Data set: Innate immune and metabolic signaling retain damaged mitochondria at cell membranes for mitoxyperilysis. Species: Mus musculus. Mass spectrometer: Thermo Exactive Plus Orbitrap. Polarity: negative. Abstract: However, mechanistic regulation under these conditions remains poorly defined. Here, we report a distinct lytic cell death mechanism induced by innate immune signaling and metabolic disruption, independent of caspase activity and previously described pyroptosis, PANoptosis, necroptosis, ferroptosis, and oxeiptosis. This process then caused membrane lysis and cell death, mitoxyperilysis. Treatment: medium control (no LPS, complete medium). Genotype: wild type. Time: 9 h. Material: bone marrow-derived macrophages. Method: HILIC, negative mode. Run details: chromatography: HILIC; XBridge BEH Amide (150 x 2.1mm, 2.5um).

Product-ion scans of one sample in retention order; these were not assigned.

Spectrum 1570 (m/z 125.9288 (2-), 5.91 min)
**VERY STRONG (> 50 %)** 125.929
**WEAK (≤ 5 %)** 105.302, 111.786, 134.707

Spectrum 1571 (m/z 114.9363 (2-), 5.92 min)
**VERY STRONG (> 50 %)** 114.937
**STRONG (20–50 %)** 71.050
**MEDIUM (5–20 %)** 97.029
**WEAK (≤ 5 %)** 69.034, 71.013, 97.931

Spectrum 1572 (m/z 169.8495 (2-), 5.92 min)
**VERY STRONG (> 50 %)** 169.850
**MEDIUM (5–20 %)** 78.919, 80.917, 134.865
**WEAK (≤ 5 %)** 60.363, 67.153, 77.725, 92.069, 100.631, 101.928, 132.868, 134.054, 138.187, 164.494

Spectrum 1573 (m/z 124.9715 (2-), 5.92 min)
**VERY STRONG (> 50 %)** 96.993, 124.972
**STRONG (20–50 %)** 81.953, 96.977
**MEDIUM (5–20 %)** 96.960
**WEAK (≤ 5 %)** 52.304, 54.563, 54.603, 63.608, 69.702, 72.995, 74.341, 75.493, 87.726, 91.622, 94.981, 96.145, 102.562, 106.995, 118.311, 123.409, 136.537

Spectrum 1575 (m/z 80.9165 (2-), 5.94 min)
**VERY STRONG (> 50 %)** 80.917

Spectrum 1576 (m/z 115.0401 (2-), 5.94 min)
**VERY STRONG (> 50 %)** 71.050, 115.040
**MEDIUM (5–20 %)** 97.029, 97.931
**WEAK (≤ 5 %)** 71.013

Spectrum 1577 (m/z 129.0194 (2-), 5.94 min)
**VERY STRONG (> 50 %)** 85.029
**MEDIUM (5–20 %)** 129.019

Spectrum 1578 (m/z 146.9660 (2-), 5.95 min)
**VERY STRONG (> 50 %)** 61.988

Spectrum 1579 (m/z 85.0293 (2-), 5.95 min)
**VERY STRONG (> 50 %)** 85.029
**WEAK (≤ 5 %)** 51.956, 56.762, 58.071, 60.474, 61.094, 61.308, 64.267, 65.462, 68.956, 77.147, 101.182, 101.967

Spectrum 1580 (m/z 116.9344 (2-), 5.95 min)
**VERY STRONG (> 50 %)** 99.926

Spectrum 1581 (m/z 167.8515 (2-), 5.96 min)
**VERY STRONG (> 50 %)** 167.852
**STRONG (20–50 %)** 78.919
**WEAK (≤ 5 %)** 56.980, 61.244, 64.653, 64.816, 68.924, 71.096, 74.246, 80.489, 80.793, 82.727, 83.121, 88.073, 91.153, 98.911, 108.538, 109.159, 109.568, 112.041, 132.868, 165.858

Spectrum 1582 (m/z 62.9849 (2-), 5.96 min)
**VERY STRONG (> 50 %)** 62.985
**STRONG (20–50 %)** 62.992

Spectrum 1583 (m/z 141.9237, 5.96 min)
**VERY STRONG (> 50 %)** 99.926, 109.934
**STRONG (20–50 %)** 141.924
**WEAK (≤ 5 %)** 68.928, 131.166

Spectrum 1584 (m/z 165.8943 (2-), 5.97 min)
**VERY STRONG (> 50 %)** 80.917
**STRONG (20–50 %)** 61.988, 165.894
**WEAK (≤ 5 %)** 67.864, 79.794, 79.796, 81.619, 98.809, 119.781, 121.395, 131.955, 138.019, 140.289, 155.734, 160.133, 172.028, 183.386

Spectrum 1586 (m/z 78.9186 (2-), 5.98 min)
**VERY STRONG (> 50 %)** 78.919

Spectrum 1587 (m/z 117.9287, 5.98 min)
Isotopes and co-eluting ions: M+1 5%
**VERY STRONG (> 50 %)** 117.929
**MEDIUM (5–20 %)** 100.926

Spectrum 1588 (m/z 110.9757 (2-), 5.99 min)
**VERY STRONG (> 50 %)** 110.976
**MEDIUM (5–20 %)** 79.957
**WEAK (≤ 5 %)** 80.965, 95.934, 95.952

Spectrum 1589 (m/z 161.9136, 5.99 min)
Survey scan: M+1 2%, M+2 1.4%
**VERY STRONG (> 50 %)** 115.921
**STRONG (20–50 %)** 161.914
**WEAK (≤ 5 %)** 80.917

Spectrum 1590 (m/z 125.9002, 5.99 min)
**VERY STRONG (> 50 %)** 125.900
**WEAK (≤ 5 %)** 62.084, 99.903, 121.958

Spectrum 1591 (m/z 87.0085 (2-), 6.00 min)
**VERY STRONG (> 50 %)** 87.009, 91.633
**STRONG (20–50 %)** 54.273, 61.276, 70.209, 70.488

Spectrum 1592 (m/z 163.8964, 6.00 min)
**VERY STRONG (> 50 %)** 78.919
**STRONG (20–50 %)** 61.988, 163.897
**WEAK (≤ 5 %)** 117.919, 151.066, 155.009

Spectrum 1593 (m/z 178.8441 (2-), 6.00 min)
**VERY STRONG (> 50 %)** 178.844
**MEDIUM (5–20 %)** 99.926
**WEAK (≤ 5 %)** 53.335, 56.475, 68.626, 69.486, 78.572, 78.919, 91.633, 102.080, 104.367, 110.061, 128.893, 130.998, 139.100, 141.574, 141.597, 142.171, 175.293, 194.853

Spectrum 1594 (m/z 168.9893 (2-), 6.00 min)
**VERY STRONG (> 50 %)** 168.990
**MEDIUM (5–20 %)** 50.455, 56.675, 56.904, 62.084, 78.919, 80.917, 82.811, 88.499, 91.633, 98.674, 104.338, 107.157, 114.455, 116.776, 117.510, 126.242, 171.602

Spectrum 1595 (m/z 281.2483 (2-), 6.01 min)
**VERY STRONG (> 50 %)** 281.249
**WEAK (≤ 5 %)** 50.067, 52.568, 57.230, 61.026, 61.423, 63.825, 72.225, 73.942, 75.987, 79.626, 84.928, 85.786, 103.942, 120.674, 126.806, 143.465, 178.935, 199.415, 200.199, 247.379, 247.550

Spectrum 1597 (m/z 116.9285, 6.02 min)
**VERY STRONG (> 50 %)** 116.929
**MEDIUM (5–20 %)** 99.926

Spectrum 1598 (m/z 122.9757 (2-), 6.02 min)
**VERY STRONG (> 50 %)** 79.957, 94.981, 122.976
**WEAK (≤ 5 %)** 64.970

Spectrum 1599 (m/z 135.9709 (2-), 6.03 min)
**VERY STRONG (> 50 %)** 135.971
**MEDIUM (5–20 %)** 80.965, 109.942
**WEAK (≤ 5 %)** 79.957, 82.961, 105.961

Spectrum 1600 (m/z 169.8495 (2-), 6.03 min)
**VERY STRONG (> 50 %)** 169.850
**MEDIUM (5–20 %)** 78.919, 80.917
**WEAK (≤ 5 %)** 55.081, 56.693, 58.789, 62.258, 62.511, 63.457, 66.349, 66.511, 69.165, 78.450, 78.772, 79.770, 89.477, 90.204, 100.200, 104.117

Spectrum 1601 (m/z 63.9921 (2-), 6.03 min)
**VERY STRONG (> 50 %)** 63.992
**WEAK (≤ 5 %)** 63.962

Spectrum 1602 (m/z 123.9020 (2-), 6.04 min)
**VERY STRONG (> 50 %)** 123.902
**MEDIUM (5–20 %)** 79.957
**WEAK (≤ 5 %)** 50.558, 50.726, 50.928, 60.035, 76.763, 80.956, 83.373, 91.633, 94.981, 95.980, 95.984, 108.830, 130.641

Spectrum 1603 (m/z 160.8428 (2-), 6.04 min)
**VERY STRONG (> 50 %)** 78.919, 80.917, 160.843
**MEDIUM (5–20 %)** 125.900
**WEAK (≤ 5 %)** 89.122, 99.229, 109.902, 123.902, 155.589, 165.845, 168.485

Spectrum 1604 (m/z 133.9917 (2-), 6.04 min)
**VERY STRONG (> 50 %)** 80.965
**STRONG (20–50 %)** 133.992

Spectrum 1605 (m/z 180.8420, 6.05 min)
**VERY STRONG (> 50 %)** 180.842
**MEDIUM (5–20 %)** 78.919
**WEAK (≤ 5 %)** 50.979, 63.034, 66.965, 80.917, 99.926, 109.928, 163.833

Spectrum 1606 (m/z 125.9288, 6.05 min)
**VERY STRONG (> 50 %)** 125.929
**WEAK (≤ 5 %)** 83.029, 83.993, 92.984, 95.070, 118.047

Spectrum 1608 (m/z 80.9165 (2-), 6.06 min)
**VERY STRONG (> 50 %)** 80.917

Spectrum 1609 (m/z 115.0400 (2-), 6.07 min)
**VERY STRONG (> 50 %)** 71.050, 115.040
**MEDIUM (5–20 %)** 71.014, 97.029, 97.931

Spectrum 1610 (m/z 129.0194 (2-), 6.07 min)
**VERY STRONG (> 50 %)** 85.029
**MEDIUM (5–20 %)** 129.019

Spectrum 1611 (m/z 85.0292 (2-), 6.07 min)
**VERY STRONG (> 50 %)** 85.029
**WEAK (≤ 5 %)** 50.142, 51.927, 52.003, 52.094, 57.193, 58.063, 60.286, 64.599, 66.236, 77.107, 87.337, 89.806, 91.633, 92.792, 95.856

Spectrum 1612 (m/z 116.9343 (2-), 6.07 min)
**VERY STRONG (> 50 %)** 99.926

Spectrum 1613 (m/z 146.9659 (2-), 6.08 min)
**VERY STRONG (> 50 %)** 61.988

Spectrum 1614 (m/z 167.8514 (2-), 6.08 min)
**VERY STRONG (> 50 %)** 167.852
**MEDIUM (5–20 %)** 78.919
**WEAK (≤ 5 %)** 54.451, 61.141, 61.398, 62.267, 68.391, 69.585, 69.651, 70.803, 72.370, 73.120, 82.610, 101.762, 122.327, 132.868, 139.654, 142.737, 163.348

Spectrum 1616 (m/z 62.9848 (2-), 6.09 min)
**VERY STRONG (> 50 %)** 62.985
**STRONG (20–50 %)** 62.992

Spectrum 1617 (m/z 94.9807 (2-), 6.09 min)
**VERY STRONG (> 50 %)** 94.981
**STRONG (20–50 %)** 79.957
**WEAK (≤ 5 %)** 54.539, 54.572, 55.557, 56.247, 57.740, 61.903, 62.746, 64.654, 64.983, 64.991, 67.168, 68.795, 71.367, 72.731, 75.763, 89.746, 91.633, 105.594, 110.643

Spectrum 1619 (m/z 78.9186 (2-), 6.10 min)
**VERY STRONG (> 50 %)** 78.919

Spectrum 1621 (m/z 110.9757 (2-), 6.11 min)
**VERY STRONG (> 50 %)** 110.976
**MEDIUM (5–20 %)** 79.957
**WEAK (≤ 5 %)** 75.521, 80.965, 81.165, 82.548, 92.938, 95.935, 95.952, 107.719, 126.096

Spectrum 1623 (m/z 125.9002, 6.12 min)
**VERY STRONG (> 50 %)** 125.900
**STRONG (20–50 %)** 125.929
**WEAK (≤ 5 %)** 125.975

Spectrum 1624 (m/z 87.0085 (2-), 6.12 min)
**VERY STRONG (> 50 %)** 87.009
**STRONG (20–50 %)** 54.086, 74.003, 82.353, 83.454, 100.057, 102.052, 102.754
**MEDIUM (5–20 %)** 51.694, 52.974, 56.634, 93.910

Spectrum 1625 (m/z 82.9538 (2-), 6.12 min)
**VERY STRONG (> 50 %)** 82.954
**WEAK (≤ 5 %)** 51.499, 51.724, 54.713, 57.329, 66.661, 66.959, 70.288, 80.345

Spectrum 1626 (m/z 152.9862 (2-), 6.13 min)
**VERY STRONG (> 50 %)** 120.960, 152.987
**STRONG (20–50 %)** 76.970
**MEDIUM (5–20 %)** 79.957, 96.960
**WEAK (≤ 5 %)** 50.590, 55.005, 63.348, 65.418, 71.295, 87.131, 93.712, 97.703, 107.473, 111.693, 122.269, 137.028, 146.114, 149.679, 164.266

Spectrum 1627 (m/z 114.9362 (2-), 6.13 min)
**VERY STRONG (> 50 %)** 114.937
**STRONG (20–50 %)** 71.050
**WEAK (≤ 5 %)** 71.013, 97.030, 97.931

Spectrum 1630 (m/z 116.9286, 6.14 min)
**VERY STRONG (> 50 %)** 116.929
**MEDIUM (5–20 %)** 99.926

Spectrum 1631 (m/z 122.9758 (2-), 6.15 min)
**VERY STRONG (> 50 %)** 79.957, 122.976
**STRONG (20–50 %)** 94.981
**WEAK (≤ 5 %)** 64.970

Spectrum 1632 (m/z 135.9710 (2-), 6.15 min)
**VERY STRONG (> 50 %)** 135.971
**MEDIUM (5–20 %)** 80.965, 109.942
**WEAK (≤ 5 %)** 79.957, 82.961, 105.960

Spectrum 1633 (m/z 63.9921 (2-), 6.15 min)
**VERY STRONG (> 50 %)** 63.992
**WEAK (≤ 5 %)** 63.962

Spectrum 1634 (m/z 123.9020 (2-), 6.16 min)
**VERY STRONG (> 50 %)** 123.902
**MEDIUM (5–20 %)** 79.957
**WEAK (≤ 5 %)** 80.957, 94.981, 95.980, 95.984

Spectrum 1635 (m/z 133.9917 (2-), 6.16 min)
**VERY STRONG (> 50 %)** 80.965
**STRONG (20–50 %)** 133.992

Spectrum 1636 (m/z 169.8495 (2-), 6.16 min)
**VERY STRONG (> 50 %)** 169.850
**MEDIUM (5–20 %)** 80.917
**WEAK (≤ 5 %)** 50.532, 50.610, 59.622, 61.421, 64.750, 71.714, 78.919, 79.160, 81.817, 88.038, 126.002, 132.067, 132.868, 134.865, 136.051, 160.426, 161.652, 162.245

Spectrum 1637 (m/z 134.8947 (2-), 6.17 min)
**VERY STRONG (> 50 %)** 134.895
**MEDIUM (5–20 %)** 80.965
**WEAK (≤ 5 %)** 53.999, 54.192, 59.277, 60.471, 65.025, 65.583, 66.728, 69.796, 91.633, 97.552, 101.183, 123.162, 125.040, 142.124

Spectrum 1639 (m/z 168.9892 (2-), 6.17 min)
**VERY STRONG (> 50 %)** 168.990
**MEDIUM (5–20 %)** 53.695, 54.276, 69.518, 77.833, 80.632, 80.916, 116.328, 166.977, 171.952
**WEAK (≤ 5 %)** 61.829

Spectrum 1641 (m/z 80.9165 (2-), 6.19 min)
**VERY STRONG (> 50 %)** 80.917
